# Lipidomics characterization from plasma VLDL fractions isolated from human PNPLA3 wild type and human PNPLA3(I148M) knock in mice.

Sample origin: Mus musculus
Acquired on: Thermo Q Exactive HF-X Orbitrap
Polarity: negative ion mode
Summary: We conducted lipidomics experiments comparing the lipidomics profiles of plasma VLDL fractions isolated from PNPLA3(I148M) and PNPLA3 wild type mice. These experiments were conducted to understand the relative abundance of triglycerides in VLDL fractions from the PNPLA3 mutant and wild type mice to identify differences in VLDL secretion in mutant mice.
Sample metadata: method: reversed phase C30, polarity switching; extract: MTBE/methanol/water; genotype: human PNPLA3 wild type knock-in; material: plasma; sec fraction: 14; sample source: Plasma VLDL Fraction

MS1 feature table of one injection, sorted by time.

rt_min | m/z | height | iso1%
18.34 | 513.4518 | 6.3e4 | -
18.35 | 701.5848 | 1.0e5 | -
18.35 | 372.1270 | 8.6e4 | -
18.35 | 219.0984 | 7.9e4 | -
18.35 | 208.0725 | 7.9e4 | -
18.35 | 743.5957 | 6.2e4 | -
18.35 | 371.1686 | 5.0e4 | -
18.37 | 249.2143 | 8.6e4 | -
18.37 | 551.5416 | 8.5e4 | -
18.38 | 425.4006 | 7.6e4 | -
18.38 | 301.5258 | 6.3e4 | -
18.38 | 241.0949 | 6.0e4 | -
18.40 | 652.8292 | 9.4e4 | -
18.40 | 414.1247 | 8.7e4 | -
18.40 | 264.9344 | 8.4e4 | -
18.41 | 313.0466 | 9.1e4 | -
18.41 | 273.1205 | 7.3e4 | -
18.41 | 244.1066 | 6.1e4 | -
18.43 | 840.9456 | 7.8e4 | -
18.44 | 482.4667 | 9.3e4 | -
18.45 | 550.9447 | 6.9e4 | -
18.45 | 258.1215 | 5.8e4 | -
18.45 | 658.8200 | 5.5e4 | -
18.47 | 540.8575 | 9.6e4 | -
18.47 | 690.9553 | 8.7e4 | -
18.47 | 230.0976 | 8.6e4 | -
18.47 | 208.0726 | 8.3e4 | -
18.47 | 344.0906 | 7.3e4 | -
18.48 | 1079.8597 | 1.7e5 | 69
18.48 | 991.9024 | 9.9e4 | 79
18.48 | 228.9053 | 9.9e4 | -
18.48 | 247.7943 | 7.6e4 | -
18.50 | 1029.8698 | 1.0e5 | -
18.50 | 427.1564 | 7.3e4 | -
18.51 | 539.5050 | 1.4e5 | -
18.51 | 315.0819 | 8.8e4 | -
18.51 | 314.1089 | 6.2e4 | -
18.51 | 390.8706 | 6.2e4 | -
18.51 | 247.9829 | 5.0e4 | -
18.53 | 536.8639 | 9.6e4 | -
18.53 | 484.9549 | 7.4e4 | -
18.53 | 485.1614 | 6.9e4 | -
18.53 | 385.9392 | 5.4e4 | -
18.54 | 241.0946 | 9.6e4 | -
18.54 | 337.9064 | 6.7e4 | -
18.54 | 244.1066 | 6.0e4 | -
18.54 | 304.1266 | 5.6e4 | -
18.54 | 586.8383 | 5.6e4 | -
18.56 | 224.9110 | 1.3e5 | -
18.56 | 264.9344 | 8.2e4 | -
18.56 | 285.9093 | 8.0e4 | -
18.56 | 238.9318 | 7.5e4 | -
18.57 | 245.9888 | 8.0e4 | -
18.57 | 758.9414 | 7.5e4 | -
18.57 | 228.9640 | 5.5e4 | -
18.59 | 386.1298 | 7.7e4 | -
18.60 | 362.9415 | 1.0e5 | -
18.60 | 413.0905 | 8.8e4 | -
18.60 | 367.9068 | 8.0e4 | -
18.60 | 439.8888 | 7.7e4 | -
18.60 | 346.9974 | 6.5e4 | -
18.62 | 582.9087 | 8.6e4 | -
18.62 | 304.9143 | 6.4e4 | -
18.63 | 482.9574 | 8.1e4 | -
18.65 | 483.4427 | 1.1e5 | -
18.65 | 238.0077 | 5.7e4 | -
18.66 | 232.9319 | 1.0e5 | -
18.66 | 213.0990 | 7.7e4 | -
18.66 | 301.5283 | 6.6e4 | -
18.67 | 231.1101 | 1.0e5 | -
18.67 | 244.1067 | 7.0e4 | -
18.67 | 500.4396 | 6.0e4 | -
18.69 | 209.9265 | 5.6e4 | -
18.71 | 247.7942 | 6.6e4 | -
18.74 | 525.4904 | 7.0e4 | -
18.75 | 224.9146 | 1.3e5 | -
18.75 | 798.6074 | 9.8e4 | -
18.75 | 399.9603 | 9.2e4 | -
18.75 | 262.9895 | 8.4e4 | -
18.75 | 235.9192 | 6.9e4 | -
18.75 | 236.1056 | 6.3e4 | -
18.75 | 342.0534 | 5.9e4 | -
18.75 | 212.9877 | 5.9e4 | -
18.76 | 287.0696 | 1.0e5 | -
18.76 | 219.0984 | 8.7e4 | -
18.76 | 225.8969 | 7.6e4 | -
18.76 | 239.9029 | 7.5e4 | -
18.76 | 550.9452 | 5.9e4 | -
18.76 | 229.9375 | 5.2e4 | -
18.78 | 550.8801 | 1.0e5 | -
18.78 | 414.1247 | 9.3e4 | -
18.78 | 743.5952 | 8.7e4 | -
18.78 | 496.4827 | 8.7e4 | -
18.78 | 301.5241 | 7.7e4 | -
18.78 | 513.4517 | 7.2e4 | -
18.79 | 375.1642 | 8.8e4 | -
18.79 | 238.9320 | 8.7e4 | -
18.79 | 640.8101 | 8.6e4 | -
18.81 | 348.8699 | 1.4e5 | -
18.81 | 317.9656 | 1.1e5 | -
